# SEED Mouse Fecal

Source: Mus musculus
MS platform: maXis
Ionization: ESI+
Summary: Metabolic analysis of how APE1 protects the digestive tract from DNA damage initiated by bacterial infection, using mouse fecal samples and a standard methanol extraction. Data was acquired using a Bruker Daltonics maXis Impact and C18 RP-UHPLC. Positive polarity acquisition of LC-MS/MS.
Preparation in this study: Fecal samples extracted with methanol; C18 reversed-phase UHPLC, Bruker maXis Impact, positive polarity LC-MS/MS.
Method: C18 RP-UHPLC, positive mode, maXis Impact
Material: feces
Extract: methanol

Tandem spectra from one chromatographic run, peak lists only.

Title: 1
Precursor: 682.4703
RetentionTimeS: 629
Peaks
682.4662/100, 678.9501/6, 679.2003/4, 679.4536/3, 123.0423/3, 117.0923/2,
255.1205/2, 505.3385/2, 678.6963/2, 447.2940/2, 137.0584/2, 389.2513/2,
621.4214/2, 329.1603/1

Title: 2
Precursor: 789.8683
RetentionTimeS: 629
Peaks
789.8668/100, 505.3252/1, 563.3715/1, 389.2498/1, 117.0922/1, 447.2851/1,
123.0418/1, 679.4606/1, 534.3424/1, 621.4187/1, 181.0823/1, 99.0817/1,
175.1338/1, 745.5047/1

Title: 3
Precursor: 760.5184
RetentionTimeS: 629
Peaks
760.5162/100, 758.9985/2, 117.0914/1, 123.0414/1, 99.0806/1, 133.0863/1,
255.1225/1, 197.0791/1, 175.1329/1, 137.0578/1, 563.3795/1, 157.1230/1,
504.3361/1, 461.2936/1

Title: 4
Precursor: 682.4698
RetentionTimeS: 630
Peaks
682.4686/100, 678.9499/3, 679.4593/3, 123.0429/2, 679.1995/2, 117.0910/2,
181.0850/1, 175.1337/1, 389.2535/1, 402.2593/1, 680.4655/1, 409.2681/1,
197.0802/1, 505.3368/1

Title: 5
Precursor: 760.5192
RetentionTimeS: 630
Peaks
760.5182/100, 117.0921/1, 758.9991/1, 563.3815/1, 175.1341/1, 519.3344/1,
737.5080/1, 123.0425/1, 209.0798/1, 329.1607/1, 490.3159/1, 197.0801/1,
621.4226/1, 461.2921/1

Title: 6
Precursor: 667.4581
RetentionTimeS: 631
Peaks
667.4573/100, 563.3769/2, 195.1006/2, 447.2982/2, 380.2492/2, 467.3115/2,
123.0436/2, 505.3365/2, 389.2546/2, 621.4232/2, 438.2938/2, 117.0916/2,
409.2685/2, 255.1205/1

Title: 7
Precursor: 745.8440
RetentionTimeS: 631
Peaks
745.8422/100, 123.0426/2, 175.1336/1, 697.4801/1, 117.0917/1, 447.2981/1,
157.1236/1, 233.1767/1, 99.0816/1, 329.1588/1, 197.0821/1, 181.0842/1,
387.2030/1, 439.2798/1

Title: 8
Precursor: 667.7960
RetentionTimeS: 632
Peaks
667.7947/100, 123.0426/3, 447.2975/3, 117.0925/2, 409.2702/2, 621.4257/2,
438.2920/2, 505.3387/2, 389.2527/2, 467.3130/2, 563.3824/2, 197.0796/2,
329.1623/1, 380.2512/1

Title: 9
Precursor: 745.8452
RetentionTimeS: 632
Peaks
745.8445/100, 117.0918/1, 123.0426/1, 255.1207/1, 621.4217/1, 505.3409/1,
526.3469/1, 137.0578/1, 439.2830/1, 237.1133/1, 467.3132/1, 679.4684/1,
181.0853/1, 329.1606/1

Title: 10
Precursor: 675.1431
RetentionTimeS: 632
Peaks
431.2834/100, 438.2928/88, 460.3045/83, 409.2694/76, 489.3235/69, 329.1611/68,
117.0923/65, 447.2968/64, 402.2625/64, 496.3349/58, 375.2381/57, 123.0427/56,
518.3503/51, 433.2820/50

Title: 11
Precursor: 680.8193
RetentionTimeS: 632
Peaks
678.7019/100, 678.9523/86, 678.4506/73, 679.2020/48, 123.0435/29, 409.2711/26,
460.3080/26, 117.0923/21, 175.1349/21, 402.2620/21, 447.3004/20, 665.4506/20,
389.2528/19, 438.2935/19

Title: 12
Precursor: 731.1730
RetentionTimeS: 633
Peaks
731.1713/100, 123.0427/2, 117.0928/1, 175.1345/1, 682.4713/1, 682.8104/1,
329.1607/1, 181.0861/1, 389.2542/1, 193.0881/1, 475.3151/1, 137.0592/1,
255.1231/1, 729.6375/1

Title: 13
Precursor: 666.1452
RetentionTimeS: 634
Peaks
447.2996/100, 621.4240/92, 409.2716/84, 505.3416/78, 438.2936/75, 389.2576/71,
467.3164/71, 117.0923/69, 563.3830/63, 351.2288/55, 380.2517/52, 496.3368/50,
123.0437/48, 175.1351/47

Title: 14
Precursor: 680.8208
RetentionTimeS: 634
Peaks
678.7039/100, 678.4555/68, 678.9529/62, 447.2970/44, 679.2053/44, 123.0434/43,
431.2877/33, 621.4278/32, 117.0925/31, 409.2722/31, 489.3295/29, 197.0811/29,
402.2640/29, 460.3060/28

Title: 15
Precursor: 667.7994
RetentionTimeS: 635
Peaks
667.7985/100, 438.2947/2, 447.3004/2, 505.3433/1, 409.2744/1, 467.3172/1,
621.4288/1, 563.3855/1, 389.2581/1, 496.3376/1, 380.2519/1, 175.1349/1,
525.3580/1, 117.0931/1

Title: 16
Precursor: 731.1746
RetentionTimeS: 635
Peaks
731.1735/100, 117.0926/1, 446.2893/1, 255.1235/1, 409.2727/1, 504.3347/1,
533.3547/1, 679.4772/1, 417.2715/1, 505.3391/1, 563.3851/1, 475.3164/1,
447.2966/1, 682.8083/1

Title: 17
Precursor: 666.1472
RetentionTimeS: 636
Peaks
447.3015/100, 505.3432/95, 438.2943/90, 389.2570/89, 409.2736/88, 621.4299/83,
496.3358/82, 467.3173/82, 563.3857/75, 380.2503/71, 117.0931/61, 525.3599/54,
438.7965/52, 175.1356/50

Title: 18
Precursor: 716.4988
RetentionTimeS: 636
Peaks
716.4965/100, 714.9772/9, 667.7980/3, 123.0430/2, 668.1305/2, 117.0927/2,
197.0807/2, 329.1628/2, 175.1354/2, 137.0591/2, 209.0796/2, 447.2991/2,
389.2594/1, 667.4639/1

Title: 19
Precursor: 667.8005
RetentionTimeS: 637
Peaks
667.7998/100, 447.3012/2, 438.2957/2, 505.3448/1, 409.2730/1, 621.4296/1,
389.2589/1, 563.3844/1, 380.2539/1, 467.3153/1, 496.3358/1, 117.0931/1,
525.3602/1, 438.7986/1

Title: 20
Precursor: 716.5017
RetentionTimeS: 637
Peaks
716.4991/100, 714.9810/5, 668.1356/2, 123.0437/1, 117.0927/1, 453.3036/1,
209.0827/1, 181.0868/1, 329.1638/1, 447.2983/1, 505.3423/1, 175.1362/1,
424.2770/1, 137.0601/1

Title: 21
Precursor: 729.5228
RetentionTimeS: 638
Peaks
726.4911/100, 447.2993/70, 725.8295/68, 726.1611/62, 726.2378/61, 117.0937/53,
123.0437/50, 475.3131/47, 505.3428/45, 727.6328/45, 389.2580/44, 255.1260/43,
446.2944/43, 438.2947/41

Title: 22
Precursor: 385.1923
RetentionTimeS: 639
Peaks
255.1252/100, 123.0443/62, 183.0668/44, 137.0603/27, 197.0833/24, 181.0869/22,
179.0722/21, 237.1155/19, 121.0651/15, 251.1289/14, 383.2176/13, 195.1045/13,
125.0241/13, 177.0936/13

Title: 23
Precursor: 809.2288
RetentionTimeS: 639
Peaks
809.2292/100, 117.0940/1, 133.0885/1, 447.2936/1, 563.3846/1, 679.4691/1,
175.1384/1, 181.0861/1, 197.0825/1, 737.5225/1, 209.0830/1, 621.4179/1,
807.5423/1, 795.5557/1

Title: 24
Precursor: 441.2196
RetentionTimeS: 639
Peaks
123.0450/100, 181.0878/55, 193.0879/54, 237.1138/50, 255.1249/44, 209.0833/44,
137.0607/43, 223.0972/35, 439.2400/33, 197.0818/33, 179.0708/31, 177.0925/31,
195.1047/31, 251.1331/31

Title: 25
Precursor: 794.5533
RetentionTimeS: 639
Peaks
794.5528/100, 123.0437/1, 117.0933/1, 175.1369/1, 745.8540/1, 424.2828/1,
157.1258/1, 395.2585/1, 197.0826/1, 505.3401/1, 526.3470/1, 745.5160/1,
233.1796/1, 396.2484/1

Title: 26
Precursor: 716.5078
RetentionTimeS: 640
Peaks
716.5072/100, 714.9907/1, 117.0938/1, 389.2631/1, 424.2853/1, 482.3242/1,
511.3502/1, 447.3083/1, 123.0453/1, 467.3221/1, 409.2798/1, 419.2729/1,
438.2992/1, 505.3506/1

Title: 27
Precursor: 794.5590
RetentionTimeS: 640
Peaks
794.5581/100, 175.1371/1, 123.0455/1, 99.0828/1, 117.0940/1, 197.0842/1,
570.3822/1, 137.0629/1, 157.1264/1, 512.8427/1, 438.2980/1, 769.5130/1,
496.3429/1, 475.3160/1

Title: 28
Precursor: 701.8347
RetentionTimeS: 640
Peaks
701.8304/100, 123.0446/3, 255.1283/2, 181.0881/2, 117.0940/2, 209.0853/2,
431.2918/2, 447.3062/2, 699.6038/2, 621.4406/1, 223.0998/1, 137.0615/1,
193.0886/1, 385.1954/1

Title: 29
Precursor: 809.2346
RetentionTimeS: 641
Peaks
809.2346/100, 447.3013/1, 123.0456/1, 679.4719/1, 563.3799/1, 505.3374/1,
157.1273/1, 476.3145/1, 438.2999/1, 175.1378/1, 389.2600/1, 765.2062/1,
779.8816/1, 621.4247/1

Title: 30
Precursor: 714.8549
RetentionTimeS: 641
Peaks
123.0443/100, 447.3026/82, 453.3043/82, 117.0951/80, 621.4401/79, 424.2810/75,
482.3275/75, 709.4882/75, 389.2645/72, 409.2802/69, 395.2641/66, 329.1661/65,
175.1379/63, 137.0602/60
